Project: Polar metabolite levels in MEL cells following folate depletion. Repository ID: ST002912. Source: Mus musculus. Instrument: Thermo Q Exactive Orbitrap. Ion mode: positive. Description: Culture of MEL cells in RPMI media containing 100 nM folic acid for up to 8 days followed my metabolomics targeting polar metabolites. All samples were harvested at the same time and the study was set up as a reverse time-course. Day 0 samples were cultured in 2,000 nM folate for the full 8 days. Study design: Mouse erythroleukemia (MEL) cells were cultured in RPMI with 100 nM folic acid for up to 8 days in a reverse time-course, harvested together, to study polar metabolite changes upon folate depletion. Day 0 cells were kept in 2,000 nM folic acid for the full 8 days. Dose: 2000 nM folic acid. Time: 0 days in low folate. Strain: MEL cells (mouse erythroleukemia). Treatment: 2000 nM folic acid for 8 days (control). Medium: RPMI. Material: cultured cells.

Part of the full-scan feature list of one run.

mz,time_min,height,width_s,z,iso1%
475.215,10.53,8.7e4,13,-,-
346.047,10.53,8.7e4,18,-,-
568.184,10.53,8.5e4,18,-,-
262.151,10.53,8.5e4,12,-,-
493.108,10.53,7.8e4,10,-,-
232.043,10.53,7.3e4,16,-,-
298.078,10.53,7.2e4,13,-,-
251.034,10.53,6.5e4,16,-,-
278.987,10.53,5.4e4,5,-,-
555.004,10.53,5.3e4,12,-,-
263.013,10.55,8.2e4,12,-,-
241.031,10.57,7.8e5,14,-,-
137.046,10.57,2.1e5,14,-,-
231.026,10.57,1.7e5,14,-,-
204.134,10.57,1.6e5,16,-,-
235.056,10.57,1.6e5,23,-,-
371.036,10.57,1.2e5,10,-,-
245.038,10.57,1.2e5,16,-,-
234.145,10.57,8.6e4,12,-,-
156.987,10.57,8.6e4,14,-,-
330.263,10.57,7.5e4,175,-,-
708.255,10.57,6.6e4,18,-,-
275.171,10.57,5.9e4,16,-,-
256.030,10.59,6.1e4,24,-,-
249.045,10.61,8.0e5,14,1,8
284.197,10.61,6.3e5,54,-,-
237.108,10.61,5.5e5,55,1,11
262.103,10.61,4.2e5,27,-,-
232.140,10.61,3.3e5,14,-,-
205.082,10.61,2.9e5,32,-,-
192.050,10.61,2.7e5,55,-,-
273.253,10.61,2.6e5,261,-,-
187.071,10.61,2.5e5,16,-,-
235.092,10.61,1.9e5,30,-,-
255.009,10.61,1.4e5,17,-,-
261.155,10.61,1.2e5,10,-,-
129.139,10.61,1.2e5,16,-,-
234.077,10.61,1.1e5,23,-,-
271.027,10.61,1.0e5,9,-,-
124.041,10.61,1.0e5,23,-,-
289.162,10.61,9.7e4,13,-,-
347.167,10.61,9.4e4,10,-,-
730.237,10.61,9.2e4,14,-,-
332.076,10.61,8.9e4,15,-,-
236.998,10.61,8.8e4,16,-,-
217.191,10.61,7.4e4,41,-,-
447.208,10.61,7.1e4,8,-,-
247.166,10.61,6.7e4,39,-,-
253.067,10.61,6.7e4,21,-,-
332.045,10.61,6.0e4,14,-,-
228.071,10.61,5.9e4,16,-,-
238.092,10.61,5.7e4,23,-,-
171.185,10.61,5.6e4,41,-,-
290.123,10.61,5.3e4,7,-,-
409.112,10.63,3.9e5,17,1,17
210.061,10.65,2.3e5,30,-,-
186.062,10.65,2.1e5,16,-,-
208.044,10.65,1.8e5,14,-,-
141.041,10.65,9.1e4,21,-,-
253.008,10.65,9.0e4,17,-,-
213.016,10.65,8.1e4,14,-,-
224.018,10.65,7.8e4,12,-,-
142.026,10.65,7.6e4,14,-,-
248.053,10.65,7.5e4,16,-,-
233.027,10.65,7.1e4,16,-,-
237.196,10.65,6.8e4,41,-,-
114.055,10.65,5.3e4,41,-,-
230.042,10.65,5.2e4,12,-,-
442.086,10.67,9.3e4,23,1,12
288.119,10.67,7.1e4,12,-,-
461.199,10.67,6.6e4,12,-,-
338.076,10.69,4.4e5,13,1,8
233.161,10.69,6.0e4,9,-,-
238.180,10.69,5.4e4,39,-,-
314.074,10.70,3.3e5,14,1,8
221.077,10.72,4.0e5,14,-,-
305.001,10.72,5.3e4,16,-,-
216.098,10.72,5.3e4,12,-,-
386.096,10.74,3.0e5,15,1,13
270.064,10.76,6.1e5,16,1,8
283.019,10.76,5.9e5,18,1,6
278.063,10.76,3.2e5,21,-,-
268.103,10.76,9.1e4,23,-,-
274.071,10.76,6.8e4,16,-,-
255.118,10.76,6.5e4,18,-,-
521.993,10.78,5.6e4,14,1,18
145.050,10.80,3.9e5,12,-,-
504.966,10.80,2.1e5,13,1,20
142.948,10.80,2.0e5,18,-,-
248.087,10.80,1.8e5,16,-,-
127.039,10.80,7.6e4,21,-,-
99.044,10.80,7.5e4,12,-,-
298.992,10.80,6.4e4,16,-,-
786.598,10.80,5.5e4,16,-,-
482.997,10.82,7.5e4,14,-,-
203.007,10.84,3.1e5,25,1,11
109.028,10.84,2.7e5,14,-,-
306.095,10.84,2.4e5,15,-,-
223.075,10.84,1.9e5,14,-,-
176.962,10.84,1.9e5,16,-,-
253.103,10.84,1.8e5,22,-,-
500.023,10.84,1.8e5,12,1,17
617.948,10.84,1.7e5,35,-,-
854.122,10.84,1.6e5,12,-,-
617.822,10.84,1.6e5,18,-,-
218.984,10.84,1.4e5,30,-,-
706.083,10.84,1.0e5,23,-,-
595.203,10.84,1.0e5,21,-,-
618.199,10.84,8.4e4,23,-,-
706.369,10.84,8.3e4,12,-,-
179.991,10.84,6.9e4,18,-,-
124.041,10.84,6.6e4,12,-,-
274.257,10.84,5.5e4,37,-,-
380.131,10.86,9.4e4,9,-,-
388.030,10.86,7.0e4,13,-,-
263.053,10.86,5.8e4,10,-,-
357.055,10.88,2.5e5,10,1,6
171.005,10.88,1.8e5,14,-,-
207.005,10.88,1.5e5,14,-,-
318.129,10.88,1.4e5,14,-,-
706.226,10.88,9.9e4,16,-,-
617.697,10.88,6.6e4,12,-,-
228.123,10.88,5.2e4,23,-,-
243.134,10.92,1.2e5,12,-,-
198.025,10.92,7.9e4,14,-,-
262.040,10.92,6.7e4,14,-,-
313.029,10.96,4.5e5,10,1,12
260.197,10.96,3.1e5,17,1,17
210.076,10.96,1.7e5,28,-,-
336.105,10.96,1.4e5,13,-,-
329.005,10.96,1.1e5,131,-,-
198.076,10.96,7.1e4,11,-,-
152.071,10.96,7.0e4,18,-,-
336.140,10.96,6.4e4,12,1,8
342.103,10.96,6.2e4,18,-,-
647.458,10.96,5.3e4,12,-,-
290.063,10.97,2.5e5,13,-,-
432.129,10.97,1.3e5,13,-,-
262.139,10.97,7.5e4,17,-,-
389.130,10.97,6.1e4,12,-,-
225.016,10.99,1.7e5,18,-,-
308.074,10.99,1.6e5,13,-,-
198.097,10.99,1.5e5,14,-,-
725.926,10.99,1.3e5,11,-,-
447.067,10.99,9.9e4,10,-,-
705.939,10.99,8.4e4,25,-,-
203.053,10.99,7.7e4,9,-,-
214.002,10.99,7.6e4,12,-,-
444.101,11.01,2.0e5,21,1,14
358.233,11.01,5.7e4,147,-,-
219.005,11.03,2.3e5,14,-,-
663.994,11.03,2.3e5,11,-,-
260.044,11.03,1.0e5,11,-,-
790.001,11.03,9.7e4,9,-,-
288.253,11.03,6.1e4,91,-,-
710.035,11.07,3.7e5,11,1,34
237.016,11.07,2.6e5,18,-,-
276.155,11.07,1.7e5,11,-,-
820.013,11.07,1.3e5,14,-,-
575.030,11.07,1.1e5,16,-,-
184.082,11.07,9.1e4,14,-,-
463.097,11.07,9.1e4,9,-,-
491.032,11.07,9.1e4,18,-,-
166.046,11.07,7.6e4,60,-,-
349.197,11.07,7.2e4,18,-,-
706.002,11.07,6.4e4,16,-,-
136.931,11.07,5.9e4,21,-,-
186.112,11.07,5.9e4,9,-,-
97.991,11.11,7.1e5,18,-,-
276.195,11.11,6.3e5,333,-,-
205.082,11.11,5.5e5,14,-,-
239.139,11.11,5.4e5,240,-,-
346.124,11.11,4.5e5,15,1,11
291.047,11.11,4.1e5,17,-,-
194.085,11.11,3.4e5,160,-,-
139.018,11.11,3.0e5,23,-,-
525.030,11.11,3.0e5,11,1,7
82.014,11.11,2.9e5,16,-,-
560.924,11.11,2.5e5,14,-,-
553.061,11.11,2.0e5,16,-,-
226.180,11.11,2.0e5,250,-,-
567.969,11.11,1.9e5,16,-,-
423.118,11.11,1.7e5,10,-,-
304.161,11.11,1.6e5,13,-,-
567.931,11.11,1.5e5,18,-,-
164.067,11.11,1.5e5,23,-,-
649.972,11.11,1.3e5,11,-,-
177.958,11.11,1.3e5,32,-,-
601.952,11.11,1.3e5,16,-,-
255.026,11.11,1.2e5,11,-,-
286.002,11.11,1.1e5,11,-,-
618.198,11.11,1.0e5,9,-,-
649.930,11.11,9.4e4,23,-,-
643.926,11.11,9.2e4,21,-,-
654.968,11.11,8.1e4,9,-,-
127.000,11.11,8.1e4,16,-,-
344.206,11.11,7.6e4,67,-,-
611.977,11.11,7.4e4,14,-,-
608.946,11.11,7.1e4,11,-,-
592.967,11.11,6.5e4,9,-,-
268.104,11.11,6.3e4,7,-,-
426.091,11.11,6.2e4,15,-,-
277.179,11.11,6.2e4,14,-,-
200.128,11.11,6.1e4,224,-,-
344.227,11.11,5.9e4,33,-,-
213.094,11.11,5.7e4,18,-,-
301.169,11.11,5.5e4,15,-,-
533.999,11.13,8.6e4,16,-,-
450.004,11.13,7.9e4,18,-,-
97.029,11.15,1.5e5,16,-,-
347.167,11.15,9.3e4,11,-,-
141.051,11.15,9.2e4,18,-,-
590.987,11.15,7.9e4,14,-,-
100.024,11.15,7.7e4,14,-,-
957.001,11.15,7.6e4,9,-,-
507.698,11.15,7.3e4,8,-,-
508.075,11.15,6.4e4,9,-,-
176.037,11.18,1.8e5,16,-,-
97.027,11.18,1.1e5,16,-,-
912.003,11.18,7.8e4,11,-,-
195.977,11.22,2.0e5,16,-,-
567.061,11.22,2.0e5,14,-,-
441.110,11.22,2.0e5,14,1,23
244.190,11.22,1.9e5,257,-,-
737.992,11.22,1.6e5,16,-,-
170.096,11.22,1.5e5,530,-,-
178.950,11.22,7.2e4,12,-,-
170.117,11.22,5.9e4,193,-,-
426.991,11.24,6.9e4,16,-,-
328.019,11.24,6.3e4,9,-,-
589.045,11.26,2.7e5,14,-,-
274.014,11.26,2.1e5,14,-,-
247.093,11.26,2.0e5,30,-,-
384.403,11.26,2.0e5,152,-,-
340.054,11.26,1.9e5,12,-,-
200.164,11.26,1.8e5,354,-,-
436.342,11.26,1.7e5,521,-,-
319.113,11.26,1.6e5,14,-,-
364.171,11.26,1.1e5,13,-,-
450.019,11.26,9.1e4,26,-,-
617.947,11.26,5.8e4,9,-,-
319.160,11.26,5.7e4,10,-,-
313.111,11.28,5.5e4,9,-,-
303.047,11.30,6.3e5,16,1,9
372.544,11.30,3.2e5,10,-,-
257.153,11.30,1.6e5,26,-,-
226.055,11.30,9.0e4,28,-,-
155.107,11.30,7.3e4,222,-,-
173.056,11.30,6.7e4,14,-,-
373.048,11.30,6.4e4,28,-,-
164.128,11.30,6.2e4,49,-,-
252.144,11.30,6.0e4,113,-,-
238.180,11.30,5.3e4,174,-,-
308.065,11.32,1.2e5,15,-,-
253.103,11.32,9.0e4,19,-,-
343.040,11.32,5.4e4,15,-,-
350.155,11.34,2.8e5,12,1,15
321.058,11.34,1.5e5,10,-,-
364.065,11.34,1.1e5,12,-,-
148.097,11.34,7.0e4,183,-,-
172.097,11.34,5.9e4,153,-,-
252.993,11.34,5.7e4,32,-,-
305.097,11.36,2.3e5,12,1,10
286.117,11.38,8.2e4,42,-,-
134.045,11.38,5.5e4,14,-,-
333.058,11.40,2.5e5,20,1,12
283.019,11.42,7.4e5,13,1,5
207.005,11.42,4.8e5,14,-,-
98.984,11.42,1.8e5,14,-,-
306.094,11.42,1.5e5,10,-,-
289.114,11.42,1.5e5,15,-,-
175.144,11.42,1.2e5,19,-,-
559.199,11.42,1.1e5,16,-,-
430.099,11.42,1.1e5,12,-,-
298.993,11.42,7.2e4,11,-,-
790.000,11.42,6.4e4,9,-,-
109.028,11.42,6.3e4,9,-,-
260.053,11.42,6.1e4,12,-,-
431.102,11.43,6.5e5,13,1,14
521.067,11.43,8.0e4,9,-,-
305.000,11.43,7.3e4,13,-,-
449.077,11.45,1.2e5,12,-,-
156.990,11.45,8.0e4,9,-,-
177.051,11.45,6.9e4,9,-,-
304.025,11.45,5.2e4,10,-,-
187.000,11.49,7.5e5,16,-,-
140.995,11.49,1.6e5,14,-,-
204.027,11.49,9.9e4,16,-,-
404.025,11.53,4.4e5,13,1,13
484.277,11.53,3.8e5,15,1,24
351.068,11.53,1.7e5,20,1,14
277.103,11.53,1.3e5,11,-,-
208.982,11.53,1.1e5,14,-,-
324.217,11.53,9.9e4,348,-,-
139.050,11.57,1.3e5,523,-,-
492.063,11.57,8.6e4,14,1,15
290.146,11.59,3.4e5,13,1,11
291.082,11.59,1.0e5,11,-,-
336.140,11.59,8.8e4,12,1,21
263.087,11.63,1.6e5,11,-,-
188.176,11.65,1.1e5,60,-,-
329.145,11.65,7.3e4,26,-,-
128.953,11.65,6.2e4,35,-,-
83.060,11.69,6.0e4,169,-,-
433.113,11.71,3.8e5,13,1,16
434.097,11.71,5.8e4,14,-,-
257.233,11.73,9.7e4,48,-,-
142.948,11.73,8.1e4,40,-,-
129.139,11.77,7.2e4,30,-,-
302.062,11.77,6.0e4,14,-,-
506.993,11.79,7.9e4,13,-,-
340.080,11.79,6.5e4,22,-,-
180.087,11.81,1.8e5,98,-,-
371.265,11.81,1.2e5,21,-,-
290.098,11.81,1.1e5,16,-,-
511.948,11.81,7.9e4,14,1,29
388.030,11.84,1.0e5,15,-,-
112.050,11.84,6.3e4,23,-,-
168.990,11.88,1.8e5,12,-,-
454.097,11.92,5.3e5,12,1,16
407.086,11.92,4.7e5,13,1,14
308.585,11.92,2.3e5,13,2,20
238.038,11.92,2.0e5,14,-,-
308.082,11.92,1.6e5,10,1,29
234.077,11.92,1.6e5,16,-,-
651.110,11.92,1.3e5,12,-,-
399.144,11.92,1.3e5,43,1,17
619.166,11.92,1.3e5,12,-,-
330.073,11.92,1.0e5,33,-,-
89.107,11.92,1.0e5,42,-,-
657.124,11.92,1.0e5,14,-,-
638.145,11.92,9.9e4,14,-,-
484.116,11.92,8.4e4,12,1,11
245.233,11.92,5.7e4,23,-,-
669.078,11.92,5.5e4,12,-,-
157.170,11.96,2.4e5,82,-,-
259.092,11.96,1.1e5,10,-,-
237.196,11.96,6.4e4,177,-,-
590.089,12.00,4.6e5,14,1,19
250.051,12.00,8.1e4,19,-,-
271.053,12.06,7.1e4,12,-,-
277.032,12.08,1.2e5,14,-,-
253.103,12.08,8.4e4,23,-,-
195.025,12.08,5.7e4,12,-,-
259.021,12.10,2.1e5,15,-,-
528.926,12.12,2.4e5,15,1,23
499.003,12.12,2.2e5,14,1,11
243.026,12.12,2.1e5,19,-,-
245.076,12.12,1.7e5,14,-,-
520.972,12.12,1.7e5,14,1,24
569.954,12.12,5.8e4,14,-,-
444.031,12.14,7.6e5,25,1,12
479.982,12.14,9.9e4,16,1,14
97.029,12.16,8.9e4,14,-,-
97.027,12.16,7.6e4,14,-,-
325.043,12.16,5.9e4,14,-,-
524.955,12.18,5.0e5,15,1,13
422.036,12.18,2.8e5,15,1,10
563.949,12.20,1.7e5,16,-,-
846.940,12.20,1.5e5,14,1,33
405.009,12.20,1.5e5,15,1,6
225.016,12.20,1.2e5,19,-,-
428.275,12.20,1.1e5,155,-,-
127.039,12.20,9.2e4,21,-,-
522.922,12.20,7.8e4,14,-,-
564.997,12.20,6.8e4,12,-,-
98.984,12.20,5.6e4,14,-,-
403.999,12.21,1.1e5,13,-,-
228.196,12.23,7.5e5,335,-,-
362.985,12.23,4.8e5,15,1,7
172.133,12.23,3.6e5,524,-,-
417.970,12.23,3.4e5,13,1,9
416.986,12.23,3.0e5,15,1,4
310.008,12.23,2.2e5,13,-,-
439.939,12.23,1.8e5,13,1,19
340.019,12.23,1.3e5,32,-,-
824.971,12.23,1.2e5,12,-,-
277.199,12.23,1.1e5,201,-,-
698.971,12.23,1.1e5,12,-,-
621.938,12.23,1.1e5,12,-,-
680.998,12.23,8.2e4,9,-,-
456.966,12.23,8.0e4,13,1,16
434.996,12.23,7.2e4,12,-,-
384.967,12.23,7.0e4,42,-,-
246.133,12.23,6.8e4,148,-,-
292.982,12.23,5.5e4,14,-,-
262.143,12.23,5.5e4,20,-,-
141.066,12.23,5.3e4,83,-,-
266.966,12.23,5.2e4,29,-,-
426.966,12.23,5.2e4,15,-,-
210.061,12.27,5.4e5,14,-,-
372.238,12.27,1.4e5,97,-,-
272.007,12.27,1.2e5,13,-,-
358.029,12.27,1.1e5,18,-,-
400.970,12.27,8.9e4,16,-,-
151.096,12.27,8.0e4,190,-,-
312.971,12.27,8.0e4,9,-,-
141.051,12.27,7.9e4,166,-,-
193.034,12.27,7.3e4,12,-,-
240.142,12.27,7.3e4,200,-,-
